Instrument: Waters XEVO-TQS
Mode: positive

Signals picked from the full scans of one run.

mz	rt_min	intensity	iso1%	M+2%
575.800	9.30	9.5e7	-	-
575.928	9.30	9.5e7	-	-
576.056	9.30	9.1e7	-	-
574.968	9.30	8.9e7	-	-
600.320	9.30	8.8e7	-	-
601.793	9.30	8.7e7	-	-
601.985	9.30	8.6e7	-	-
600.384	9.30	8.4e7	-	-
601.921	9.30	8.0e7	-	-
651.024	9.30	7.9e7	-	-
600.448	9.30	7.7e7	-	-
576.120	9.30	7.6e7	-	-
600.512	9.30	7.6e7	-	-
652.049	9.30	7.5e7	-	-
600.832	9.30	7.5e7	-	-
600.576	9.30	7.5e7	-	-
600.704	9.30	7.3e7	-	-
600.640	9.30	6.7e7	-	-
652.241	9.30	6.5e7	-	-
145.529	9.36	1.1e8	-	-
182.926	9.36	1.0e8	-	-
146.297	9.36	9.0e7	-	-
145.849	9.36	8.4e7	-	-
146.233	9.36	8.3e7	-	-
146.041	9.36	8.0e7	-	-
138.997	9.36	6.1e7	-	-
139.125	9.36	6.0e7	-	-
144.248	9.36	5.7e7	-	-
139.061	9.36	5.7e7	-	-
139.189	9.36	5.6e7	-	-
138.869	9.36	5.5e7	-	-
138.740	9.36	5.2e7	-	-
166.917	9.36	5.2e7	-	-
138.804	9.36	5.0e7	-	-
166.853	9.36	4.9e7	-	-
138.612	9.36	4.9e7	-	-
144.376	9.40	1.3e8	-	-
147.450	9.40	1.2e8	-	-
146.361	9.40	1.1e8	-	-
183.054	9.40	1.0e8	-	-
182.990	9.40	9.8e7	-	-
183.182	9.40	9.8e7	-	-
183.118	9.40	9.6e7	-	-
182.798	9.40	9.3e7	-	-
183.246	9.40	9.0e7	-	-
182.734	9.40	8.6e7	-	-
144.312	9.40	8.6e7	-	-
146.169	9.40	8.5e7	-	-
146.105	9.40	8.3e7	-	-
145.913	9.40	8.2e7	-	-
182.606	9.40	8.2e7	-	-
182.670	9.40	8.1e7	-	-
145.977	9.40	8.0e7	-	-
145.593	9.40	7.9e7	-	-
145.657	9.40	7.7e7	-	-
147.514	9.40	7.7e7	-	-
145.721	9.40	7.5e7	-	-
182.542	9.40	6.6e7	-	-
155.070	9.40	4.8e7	-	-
154.942	9.40	4.6e7	-	-
155.006	9.40	3.9e7	-	-
154.878	9.40	3.9e7	-	-
154.814	9.40	3.8e7	-	-
155.134	9.40	3.7e7	-	-
154.750	9.40	3.7e7	-	-
148.154	9.40	3.6e7	-	-
155.198	9.40	3.5e7	-	-
154.686	9.40	3.3e7	-	-
155.262	9.40	3.3e7	-	-
155.326	9.40	2.7e7	-	-
154.558	9.40	2.7e7	-	-
234.282	9.47	2.6e7	-	-
100.060	9.47	8.6e6	-	-
236.011	9.50	3.6e7	-	-
235.819	9.50	3.3e7	-	-
236.075	9.50	3.2e7	-	-
235.947	9.50	3.2e7	-	-
234.090	9.50	3.2e7	-	-
233.706	9.50	3.1e7	-	-
233.898	9.50	3.1e7	-	-
235.883	9.50	3.0e7	-	-
235.627	9.50	3.0e7	-	-
235.755	9.50	2.9e7	-	-
234.154	9.50	2.8e7	-	-
236.139	9.50	2.6e7	-	-
236.203	9.50	2.6e7	-	-
236.267	9.50	2.2e7	-	-
236.331	9.50	1.9e7	-	-
237.996	9.50	7.9e6	-	-
99.676	9.50	5.2e6	-	-
237.420	9.50	4.5e6	-	-
177.803	9.50	4.2e6	-	-
235.243	9.50	4.2e6	-	-
234.859	9.50	3.8e6	-	-
237.292	9.50	3.2e6	-	-
237.804	9.53	7.5e6	-	-
178.124	9.53	3.9e6	-	-
325.143	9.53	3.7e6	-	-
325.015	9.53	3.5e6	-	-
194.069	9.53	2.9e6	-	-
237.036	9.53	2.8e6	-	-
193.941	9.53	2.8e6	-	-
327.256	9.57	3.8e6	-	-
236.844	9.57	3.2e6	-	-
236.587	9.57	3.0e6	-	-
278.337	9.57	2.6e6	-	-
221.988	9.57	2.4e6	-	-
178.380	9.60	4.8e6	-	-
237.164	9.60	4.3e6	-	-
311.056	9.60	3.1e6	-	-
236.651	9.60	2.8e6	-	-
253.172	9.64	2.6e6	-	-
121.834	9.64	2.5e6	-	-
236.716	9.67	3.2e6	-	-
150.139	9.67	2.8e6	-	-
193.812	9.67	2.5e6	-	-
194.197	9.70	3.3e6	-	-
222.308	9.70	2.7e6	-	-
181.966	9.70	2.1e6	-	-
281.218	9.74	1.8e6	-	-
281.026	9.77	3.3e6	-	-
171.592	9.77	1.8e6	-	-
149.307	9.81	2.3e6	-	-
114.341	9.81	2.0e6	-	-
